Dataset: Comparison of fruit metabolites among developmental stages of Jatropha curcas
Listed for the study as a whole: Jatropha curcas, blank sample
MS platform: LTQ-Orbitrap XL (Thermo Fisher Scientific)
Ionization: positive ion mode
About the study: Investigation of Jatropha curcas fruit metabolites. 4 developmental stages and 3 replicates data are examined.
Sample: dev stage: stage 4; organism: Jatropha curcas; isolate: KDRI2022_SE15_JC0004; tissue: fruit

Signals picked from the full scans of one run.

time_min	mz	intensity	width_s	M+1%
25.79	347.185	4.8e5	9	25
25.79	130.008	1.9e5	31	-
25.79	392.243	1.8e5	11	23
25.86	208.191	6.8e4	14	-
25.86	107.070	4.9e4	22	-
25.92	163.133	3.9e5	16	10
25.92	1013.220	3.9e5	7	51
25.92	689.114	2.0e5	7	41
25.92	507.114	2.0e5	9	26
25.92	1030.247	1.8e5	7	45
25.92	293.547	1.3e5	11	37
25.92	529.095	1.1e5	9	18
25.92	301.533	8.9e4	11	32
25.92	577.077	8.2e4	9	25
25.92	1063.469	8.1e4	13	110
25.92	531.072	6.9e4	11	20
25.92	526.087	6.8e4	7	-
25.92	1115.388	5.9e4	11	53
25.92	545.069	5.3e4	11	-
25.92	464.155	4.5e4	9	-
25.95	285.558	6.3e4	9	-
25.95	709.315	5.1e4	9	118
25.95	534.073	4.8e4	9	35
26.04	370.259	5.3e4	11	-
26.07	132.004	1.8e5	35	-
26.07	260.089	5.8e4	136	-
26.10	509.217	2.2e5	11	25
26.10	539.228	1.8e5	11	37
26.10	574.265	8.3e4	11	-
26.16	235.175	7.8e4	67	-
26.16	466.265	4.5e4	11	-
26.19	411.107	8.8e4	11	-
26.19	235.185	7.7e4	46	-
26.19	273.076	5.1e4	9	-
26.22	130.008	1.7e5	141	-
26.22	342.264	1.2e5	9	19
26.32	574.265	1.1e5	9	33
26.35	292.202	2.6e5	9	13
26.35	509.217	2.4e5	11	37
26.35	539.228	1.8e5	9	36
26.35	1115.435	9.3e4	18	64
26.35	415.699	4.4e4	28	-
26.38	171.149	3.2e5	24	-
26.38	173.030	1.1e5	302	-
26.38	102.034	1.0e5	426	-
26.38	269.126	6.5e4	9	-
26.38	119.049	4.5e4	11	-
26.47	807.345	3.5e5	22	-
26.47	201.008	6.8e4	854	-
26.50	150.014	6.5e4	499	-
26.59	1145.446	1.1e5	19	51
26.63	110.020	9.2e4	311	-
26.63	235.175	8.5e4	30	-
26.66	785.514	1.4e5	9	42
26.66	808.349	1.3e5	22	-
26.69	229.141	2.6e5	13	12
26.69	238.201	1.8e5	13	11
26.69	245.115	1.3e5	13	12
26.69	151.097	1.0e5	17	-
26.69	280.248	5.0e4	13	-
26.81	834.407	7.2e4	206	-
26.81	361.165	5.0e4	11	-
26.84	289.107	6.4e4	9	-
27.03	219.102	7.8e4	9	-
27.03	216.159	7.5e4	11	-
27.09	235.175	8.0e4	19	-
27.12	132.004	1.6e5	28	-
27.28	171.149	3.3e5	52	-
27.28	132.004	1.8e5	73	-
27.28	192.061	6.0e4	480	-
27.44	173.030	1.0e5	188	-
27.47	179.070	1.1e5	9	-
27.53	361.165	3.5e5	11	26
27.53	569.238	3.3e5	9	34
27.53	345.133	2.6e5	9	22
27.53	604.275	1.8e5	9	34
27.53	359.149	1.6e5	9	19
27.53	389.159	1.5e5	9	24
27.53	609.231	1.4e5	11	33
27.53	551.228	1.3e5	9	24
27.53	539.228	9.8e4	9	40
27.53	632.307	8.6e4	11	31
27.53	235.185	7.9e4	56	-
27.53	357.133	7.4e4	9	-
27.53	509.217	5.3e4	9	-
27.53	625.205	5.3e4	9	-
27.53	333.615	4.8e4	8	-
27.53	533.217	4.7e4	9	-
27.56	235.175	7.7e4	45	-
27.85	235.175	8.1e4	47	-
27.85	235.187	6.7e4	9	-
27.85	599.249	6.3e4	8	29
27.85	125.986	6.2e4	862	-
27.88	127.039	5.4e4	51	-
27.91	600.295	1.1e5	9	32
27.97	187.126	9.7e4	615	-
28.10	533.297	9.3e4	9	31
28.16	569.238	1.0e5	9	27
28.16	361.164	1.0e5	11	20
28.16	345.133	6.7e4	11	-
28.16	604.275	6.1e4	11	-
28.16	389.159	4.6e4	11	25
28.32	378.145	7.6e4	17	-
28.44	171.149	3.1e5	98	-
28.44	345.060	1.1e5	11	26
28.44	174.128	5.8e4	749	-
28.44	127.039	5.0e4	141	-
28.47	676.151	4.8e4	11	33
28.54	121.122	1.2e5	278	-
28.69	130.008	1.2e5	19	-
28.69	235.186	8.6e4	100	12
28.69	235.176	6.9e4	19	-
28.69	828.299	6.5e4	11	50
28.72	177.034	1.9e5	165	-
28.72	167.013	6.1e4	835	-
28.76	615.244	5.6e4	9	35
28.79	132.004	1.4e5	19	-
28.88	585.233	1.1e5	9	39
28.91	794.315	1.2e5	9	50
28.91	235.169	4.7e4	9	-
28.98	235.186	8.9e4	98	-
28.98	235.175	7.6e4	41	-
29.07	235.187	6.4e4	8	-
29.13	132.004	1.5e5	36	-
29.13	600.295	7.8e4	7	-
29.41	230.175	6.4e4	9	-
29.63	102.128	2.1e5	1209	-
29.63	235.174	7.6e4	21	-
29.69	535.271	4.3e4	24	-
29.76	173.030	7.4e4	158	-
29.79	387.144	5.5e4	13	-
29.79	173.117	4.4e4	13	-
29.85	607.215	4.6e4	11	-
29.88	132.004	1.2e5	60	-
29.88	235.176	8.3e4	13	-
29.94	341.138	1.3e5	11	23
29.97	235.175	7.6e4	45	-
29.97	235.186	7.5e4	34	18
29.97	235.097	5.1e4	13	-
30.01	275.201	4.4e5	10	19
30.01	213.149	2.7e5	10	11
30.01	195.138	2.6e5	10	11
30.01	399.196	1.3e5	10	20
30.01	204.607	1.1e5	8	18
30.01	383.151	5.9e4	10	-
30.01	235.170	5.2e4	13	22
30.04	351.214	2.1e5	10	25
30.04	374.290	1.7e5	10	21
30.04	367.188	9.3e4	10	23
30.04	352.248	6.5e4	11	22
30.04	657.458	6.3e4	10	-
30.04	679.439	5.7e4	8	-
30.04	184.093	4.6e4	11	-
30.04	974.528	4.5e4	10	103
30.07	211.169	7.8e4	13	-
30.23	171.149	2.9e5	32	-
30.29	334.295	7.1e4	9	-
30.42	216.196	5.3e4	13	-
30.45	235.186	8.3e4	41	-
30.45	235.175	7.6e4	32	-
30.45	415.198	7.3e4	167	-
30.51	535.271	4.9e4	26	64
30.54	551.853	9.6e4	411	9
30.54	469.354	7.3e4	609	-
30.57	645.292	7.1e4	9	33
30.73	502.696	4.9e4	9	-
30.73	479.693	4.9e4	9	50
30.76	486.687	1.2e5	11	59
30.76	494.673	6.6e4	11	55
30.76	956.403	6.0e4	9	44
30.76	951.448	4.5e4	11	66
30.91	132.004	1.2e5	126	-
31.04	171.149	2.8e5	325	-
31.07	1146.754	1.3e5	669	67
31.07	235.175	7.9e4	17	-
31.13	102.128	2.2e5	83	-
31.20	235.185	9.8e4	86	-
31.20	130.008	8.8e4	111	-
31.26	235.175	8.3e4	30	-
31.32	348.274	2.8e5	11	14
31.32	295.227	2.3e5	11	14
31.32	213.148	1.7e5	11	15
31.32	195.138	1.6e5	9	11
31.32	313.237	6.5e4	11	18
31.32	353.230	5.3e4	11	-
31.32	401.211	4.6e4	9	-
31.35	791.350	5.3e4	9	36
31.45	235.186	9.8e4	88	-
31.67	535.270	4.2e4	19	-
31.73	244.191	4.9e5	11	13
31.73	226.180	8.8e4	11	-
31.76	289.248	4.4e4	11	-
31.82	235.176	9.3e4	32	-
31.82	534.936	5.1e4	13	-
31.89	235.175	1.0e5	41	-
31.98	415.448	6.0e4	24	-
32.14	534.936	5.9e4	19	-
32.23	235.187	5.6e4	11	-
32.48	818.412	2.3e5	930	-
32.48	546.278	1.3e5	371	-
